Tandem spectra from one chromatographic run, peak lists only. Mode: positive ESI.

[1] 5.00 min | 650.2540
641.255:6 640.293:7 633.203:51 632.241:100 626.484:12 623.123:6 622.361:20 621.362:7 615.143:7 614.210:18 603.331:10 579.090:10 561.111:9 553.125:6 551.113:6 535.158:18 481.184:11 480.230:50 468.084:8 451.206:9 425.007:6 383.108:6

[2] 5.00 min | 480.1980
462.208:23 452.007:7 444.125:4 434.242:6 422.303:4 420.197:4 411.456:5 409.128:6 399.102:5 398.328:5 394.188:5 393.029:10 384.255:4 383.166:100 366.115:4 365.272:7 323.013:6 270.079:17 213.133:26 173.075:8 171.085:4 155.030:14

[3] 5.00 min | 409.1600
392.166:10 391.179:100 390.208:10 380.212:4 373.173:9 343.943:4 343.113:86 265.160:12

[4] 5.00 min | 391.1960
374.061:9 373.141:34 362.142:3 355.150:3 345.208:3 344.149:15 343.160:100 342.301:3 244.072:3

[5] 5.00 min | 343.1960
325.128:4 298.185:19 297.085:64 275.123:3 245.104:14 244.121:100 239.024:2 198.123:21 196.063:10 171.012:2 151.115:7 150.073:74 132.001:2 121.978:2

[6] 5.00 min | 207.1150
202.918:29 201.843:16 193.123:48 189.958:47 179.932:100 178.999:23 177.946:27 164.099:40 77.076:26

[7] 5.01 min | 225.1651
220.951:3 219.071:3 218.002:3 208.185:47 207.138:49 198.206:7 197.032:9 183.103:3 182.065:47 181.140:4 169.950:12 169.038:100 154.848:3 138.076:2 125.066:3

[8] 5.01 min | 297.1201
280.101:55 279.084:100 278.060:36 270.108:23 269.133:64 268.084:37 267.166:12 261.235:17 256.132:13 255.094:10 253.186:26 252.099:16 251.081:23 250.215:36 248.995:16 248.117:33 234.071:11 207.129:19 202.170:10 197.135:10 168.812:14 153.997:10

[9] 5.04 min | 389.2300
372.153:7 371.155:100 370.232:2 353.247:7 346.118:2 324.151:5 323.192:62 245.159:11

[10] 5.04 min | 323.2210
278.201:22 277.162:100 211.114:4 210.138:44 165.076:4 164.106:39 135.061:2 117.122:3

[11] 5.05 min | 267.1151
250.045:46 249.128:79 248.200:40 240.090:14 239.037:40 238.074:46 237.094:100 236.025:7 224.091:17 223.051:20 222.174:86 221.137:46 220.079:16 219.107:9 210.112:6 209.107:34 208.093:85 207.142:36 197.033:38 195.099:12 183.071:7 182.087:47

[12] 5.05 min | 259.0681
241.093:100 240.146:3 230.138:3 229.123:30 223.184:3 213.173:2 197.965:2 195.060:3 156.112:4 137.978:13 98.013:3

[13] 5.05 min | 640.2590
623.264:25 622.214:55 621.435:12 613.240:33 612.213:100 611.099:5 596.432:4 594.370:6 583.253:6 570.286:8 569.179:20 543.231:18 525.254:4 498.189:6 494.278:6 493.243:14 473.043:4 472.205:19 470.181:8 454.144:4 445.184:4 415.197:8

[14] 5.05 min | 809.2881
799.345:27 793.189:23 792.233:100 791.299:80 790.210:42 785.363:21 782.325:18 780.215:12 774.107:32 773.247:53 772.333:44 771.528:19 761.242:31 756.145:14 754.365:22 748.373:12 743.668:17 742.429:17 741.268:44 673.239:26 647.319:14 550.200:13

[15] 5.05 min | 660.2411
643.213:5 642.227:5 585.239:2 507.140:3 506.212:5 474.155:2 473.181:23 472.176:100 454.317:16 444.106:7 318.032:5 267.990:3

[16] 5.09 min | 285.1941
268.054:3 267.112:17 255.116:3 249.104:6 237.138:2 226.114:2 225.129:15 224.146:3 208.075:4 207.132:21 196.087:16 195.170:100

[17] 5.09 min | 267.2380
250.033:31 249.110:65 240.119:5 239.077:28 238.082:11 237.047:25 224.082:15 223.075:27 222.093:9 221.179:38 219.168:9 209.069:16 208.126:78 207.131:100 206.075:10 198.029:8 197.073:22 196.108:4 195.112:18 183.033:14 182.150:50 181.191:5

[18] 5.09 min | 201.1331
184.099:69 183.059:15 173.962:8 173.086:9 172.061:7 159.005:4 158.036:100 156.123:9 155.104:31 154.074:5 144.980:3 144.110:6 140.172:6 138.061:2 130.071:9 114.001:4 98.043:5 86.951:10 86.069:23 69.993:7

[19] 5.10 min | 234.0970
216.104:16 206.072:6 205.093:6 204.119:68 203.092:5 189.058:4 188.117:100 176.115:4 175.120:8 160.107:3 146.092:5 120.107:3

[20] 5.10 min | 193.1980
178.127:7 177.180:48 176.135:5 175.152:4 165.127:3 152.078:11 151.077:100 150.064:11 149.112:31 137.108:4 134.096:3 123.066:3

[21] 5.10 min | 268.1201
240.890:4 240.144:100 211.125:20 155.035:19 86.100:23

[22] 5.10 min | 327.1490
309.981:15 309.103:82 308.150:45 299.071:24 298.057:33 285.138:16 280.098:22 279.089:11 267.042:35 255.250:12 252.982:13 251.150:15 237.121:100 221.112:11 219.124:40 212.077:13 211.088:68 207.137:13 197.170:17 195.054:39 182.093:10 128.105:10

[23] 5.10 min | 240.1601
223.136:4 222.235:3 183.097:6 155.034:100 143.072:7 127.161:14 86.094:38

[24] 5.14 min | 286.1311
156.074:5 155.085:100 132.041:10 127.113:31

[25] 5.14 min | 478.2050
462.277:4 461.119:13 460.098:14 459.156:10 450.228:10 442.102:2 441.113:5 432.229:2 421.192:3 419.250:3 411.232:4 410.114:25 409.182:100 404.208:3 389.231:3 382.243:2 367.079:2 365.153:2 363.157:3 229.004:2 191.926:2

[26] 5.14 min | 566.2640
549.263:25 548.281:100 547.612:3 539.246:12 538.272:40 522.319:3 521.179:12 510.372:4 509.159:10 495.230:6 494.276:3 493.147:5 491.222:4 481.181:6 469.223:7 454.147:5 453.205:15 452.195:7 451.231:3 435.233:4 408.198:4 285.162:5

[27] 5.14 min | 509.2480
492.220:11 491.228:68 483.404:3 482.306:40 481.232:100 464.276:19 463.094:5 439.058:5 438.155:16 436.357:3 424.189:14 412.164:5 410.207:4 396.240:16 381.140:13 380.216:4 378.197:4 353.258:8 286.133:3 285.101:21 268.057:5 211.020:4

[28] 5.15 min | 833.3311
824.998:14 817.373:16 816.328:55 815.327:100 814.294:60 806.124:19 804.329:13 802.626:17 798.164:33 797.295:26 796.303:33 789.341:15 780.245:16 767.320:12 766.007:12 736.310:13 679.094:13 674.082:15 661.195:13 548.068:16 512.478:11 491.132:15

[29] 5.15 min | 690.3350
673.185:5 672.296:18 663.261:11 662.326:46 644.301:7 635.144:6 634.309:46 633.229:100 615.337:6 605.285:4 563.288:17 562.268:57 534.193:8 508.242:3 492.332:8 491.233:48 454.228:3 453.209:10 435.268:13 434.239:30 407.212:4 406.242:13

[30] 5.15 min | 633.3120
614.211:2 606.203:5 605.299:17 563.218:18 562.218:100 491.224:14 435.246:3 434.268:20 406.211:3 396.217:3

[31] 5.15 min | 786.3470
777.934:16 769.258:100 768.307:67 767.303:59 759.236:17 757.136:16 750.185:31 749.132:35 731.237:21 726.076:16 725.107:15 720.264:16 714.381:17 690.352:16 672.316:22 650.321:21 634.266:21 630.312:15 616.228:17 615.295:76 562.146:24 549.228:32

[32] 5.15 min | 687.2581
678.966:19 677.491:12 670.909:15 670.161:42 669.309:100 668.252:74 660.294:15 659.141:22 651.373:56 650.157:40 633.133:20 628.300:13 621.371:59 620.225:23 615.636:13 596.081:16 593.239:18 579.512:11 573.109:11 558.398:22 543.167:14 470.246:13

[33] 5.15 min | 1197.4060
1180.336:60 1179.347:100 1169.285:14 1126.611:30 1070.452:26 1069.459:23 1027.510:13 988.524:12 987.273:71 977.336:9 970.277:16 969.290:36 959.367:12 931.354:29 930.287:19 873.129:10 860.299:14 859.247:17 819.298:15 802.414:23 663.304:20 605.161:15

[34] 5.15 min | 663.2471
654.822:7 653.265:4 646.188:26 645.269:100 636.275:5 635.294:14 627.101:7 618.394:3 606.096:6 604.760:3 592.206:13 565.995:8 513.871:5 478.331:3 438.046:3 425.257:6 408.061:3 382.449:3 380.299:5 377.261:3 339.309:5 299.215:4

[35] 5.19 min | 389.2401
372.196:8 371.182:100 370.328:3 353.146:7 324.166:7 323.194:66 245.245:11

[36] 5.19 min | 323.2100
278.212:25 277.214:100 211.175:4 210.157:45 165.080:6 164.122:42 135.153:4

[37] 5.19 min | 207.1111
194.991:2 193.114:100 189.054:6 181.046:8 179.061:8 169.148:3

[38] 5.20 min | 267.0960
250.105:23 249.107:100 248.040:24 239.941:13 239.070:29 238.056:12 237.077:36 223.989:16 223.074:38 222.131:19 221.160:47 220.154:12 219.152:11 209.192:20 208.223:63 207.105:97 206.118:16 197.999:9 197.034:22 195.101:19 182.137:50 181.087:10

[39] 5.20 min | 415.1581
398.074:31 397.238:58 396.227:62 388.151:24 387.119:100 386.366:27 370.195:23 369.126:18 359.112:14 358.146:18 330.951:13 330.131:21 319.097:14 318.043:51 302.157:33 282.061:14 280.110:22 205.091:15 189.087:16 177.011:34 150.046:18 149.043:29

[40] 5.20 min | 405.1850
387.264:5 378.168:3 377.250:4 336.102:8 330.133:7 302.282:3 299.118:10 298.131:100 296.122:6 218.992:3 217.079:10 201.091:12 191.168:3 190.031:3 189.147:23 161.096:3

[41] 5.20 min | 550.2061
533.217:73 532.211:100 531.239:28 523.343:24 522.278:35 521.245:9 515.146:8 514.098:33 505.162:15 493.118:10 488.032:9 485.356:10 483.369:10 479.219:15 477.925:8 453.200:8 437.244:8 436.116:12 430.966:9 420.069:8 408.207:9 382.152:8

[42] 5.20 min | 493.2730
476.214:11 475.203:68 466.220:25 465.224:100 464.202:6 448.947:3 448.171:10 432.206:4 422.307:12 420.836:3 407.120:4 406.122:12 397.130:3 396.267:7 381.173:3 380.145:11 351.154:12 340.200:4 339.156:4 283.082:7 268.167:5 183.070:3

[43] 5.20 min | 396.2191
379.305:4 378.154:23 369.175:11 368.201:100 367.063:7 350.168:3 325.138:4 299.105:6 298.107:7 297.128:52 283.291:4 269.045:3 268.136:7 254.219:2 229.105:3 226.149:14 223.208:2 183.127:3

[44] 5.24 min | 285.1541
268.124:4 267.104:14 255.101:3 249.164:5 226.077:2 225.126:11 224.099:3 208.096:3 207.080:20 196.137:15 195.125:100

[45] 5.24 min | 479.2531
462.204:25 461.205:74 452.239:29 451.294:100 435.216:5 434.228:13 433.283:4 422.140:4 409.432:4 408.237:11 392.098:18 383.202:4 382.290:13 380.144:19 364.306:6 338.132:4 337.134:21 311.095:8 283.146:14 280.143:4 254.125:6 226.160:8

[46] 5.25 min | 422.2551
405.136:5 404.226:19 395.161:24 394.266:100 377.236:4 351.083:2 335.114:11 325.185:5 280.059:5 254.130:11 250.128:6 226.162:10 197.128:6 169.148:6 154.940:3

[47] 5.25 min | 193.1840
178.110:7 177.138:51 176.107:5 166.134:2 165.042:4 164.076:3 152.078:11 151.102:100 150.087:13 149.040:32 137.145:4 134.077:4 123.042:3 82.073:4

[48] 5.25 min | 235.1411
218.113:6 217.030:3 216.033:5 208.183:3 207.161:15 206.121:7 205.029:3 204.077:18 194.091:3 193.195:100 192.197:2 189.146:5 188.065:24 175.012:5

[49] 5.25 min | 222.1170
206.142:3 205.057:8 204.185:100 195.186:7 194.096:24 193.162:6 180.221:23 178.100:2 177.095:4 176.140:9 167.111:2 161.953:4 148.104:2 124.065:2 123.075:4 121.946:9 120.027:3 109.898:3

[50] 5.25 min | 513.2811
496.263:27 495.215:100 494.296:6 486.251:10 485.209:48 468.191:4 467.201:17 455.981:4 438.349:3 414.270:4 410.187:6 400.163:11 398.203:4 396.119:32 383.065:5 382.057:11 368.121:11 343.157:4 313.266:3 286.050:5 283.045:9 242.240:3

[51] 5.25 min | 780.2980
771.994:14 763.184:43 762.200:100 761.139:78 756.591:11 747.697:13 746.198:13 745.137:23 744.169:54 743.262:35 726.288:28 714.247:43 713.087:15 694.218:11 665.231:31 637.078:12 636.124:16 628.961:11 592.315:11 495.273:17 331.213:20 286.071:12

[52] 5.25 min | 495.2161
478.330:16 477.162:26 468.002:9 467.214:100 466.344:8 453.145:27 452.190:25 450.095:26 449.341:8 422.190:7 421.200:36 396.258:11 394.951:4 394.156:16 393.190:88 383.056:10 382.123:83 375.179:8 365.229:7 341.085:4 337.245:5 281.043:6

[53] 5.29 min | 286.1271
156.070:5 155.026:100 132.019:15 127.895:3 127.081:38

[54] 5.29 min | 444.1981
427.213:11 426.219:44 417.239:24 416.208:100 401.165:4 400.152:13 399.193:54 398.297:2 373.190:2 371.100:3 316.218:4 298.161:3 297.216:32 276.159:2 269.105:5 226.117:5 186.148:4

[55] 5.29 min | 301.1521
284.178:5 283.173:16 244.130:6 226.943:5 226.054:100 198.126:12 155.036:35 147.088:6 127.064:11

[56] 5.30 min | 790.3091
774.287:44 773.230:100 772.328:20 756.141:14 755.319:15 734.325:10 733.509:13 716.214:22 715.333:47 699.261:7 698.255:22 687.205:10 670.315:7 603.283:8 570.328:8 569.241:20 559.199:16 531.190:13 473.312:13 457.209:7 456.161:43 381.117:10

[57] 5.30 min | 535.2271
526.135:8 518.192:4 517.282:42 516.135:17 511.413:4 507.199:17 506.193:8 500.281:6 499.206:100 494.054:4 489.805:4 481.165:21 469.180:32 465.028:6 464.092:4 462.068:5 448.275:4 420.121:7 419.138:3 389.140:6 363.158:5 325.152:4

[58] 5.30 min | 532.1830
523.355:52 516.203:21 515.056:60 514.206:100 505.302:45 504.034:25 489.235:39 488.169:23 486.126:16 467.100:19 466.203:25 458.152:19 447.156:15 432.370:17 417.231:40 405.220:34 392.225:14 388.876:24 370.171:20 361.142:20 318.992:15 286.330:29

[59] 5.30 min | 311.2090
294.068:6 283.118:2 241.104:2 226.986:7 226.091:77 213.106:3 197.054:14 184.077:2 183.123:100 115.116:13

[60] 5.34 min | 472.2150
455.206:30 454.199:100 445.196:30 444.237:97 428.225:4 427.219:12 388.137:4 387.149:16 376.118:2 375.176:13 359.131:3 347.130:2 325.109:10 290.157:4 268.073:11 257.095:3 228.159:3 211.046:2

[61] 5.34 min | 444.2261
428.211:22 427.187:100 399.233:14 376.073:3 371.141:2 370.093:13 347.253:10 326.316:9 325.149:35 291.858:3 291.075:8 290.229:72 285.079:3 257.956:4 257.066:47 240.141:5 229.081:46 228.002:4 217.127:7 213.120:4 203.175:2 189.100:6

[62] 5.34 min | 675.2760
659.116:11 658.230:77 657.237:100 648.239:9 647.295:35 640.442:6 639.253:40 634.031:7 630.126:31 629.194:14 622.347:8 621.216:7 615.181:5 610.050:6 609.207:11 603.270:8 602.207:21 601.123:6 576.449:7 573.291:6 528.040:9 399.209:28

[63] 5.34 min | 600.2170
591.155:7 590.375:6 584.174:11 583.163:17 582.187:19 486.094:12 485.162:72 468.160:33 467.151:25 450.151:12 436.070:7 429.094:17 428.131:100 412.183:8 411.182:9 410.053:11 400.080:7 339.082:12 317.232:6 301.035:17 300.098:41 283.146:14

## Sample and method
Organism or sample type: Trichophyton erinacei
MS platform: Orbitrap Fusion
Study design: Culture broth extracts of the dermatophyte Trichophyton erinacei type strain were profiled by LC-MS and molecular networking to detect beta-lactam antibiotics. A pure penicillin G standard was run for comparison.
Sample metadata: strain: IMI 101051; material: culture broth extract; medium: Sabouraud dextrose broth; extract: HP-20 resin, acetone eluate
Dataset: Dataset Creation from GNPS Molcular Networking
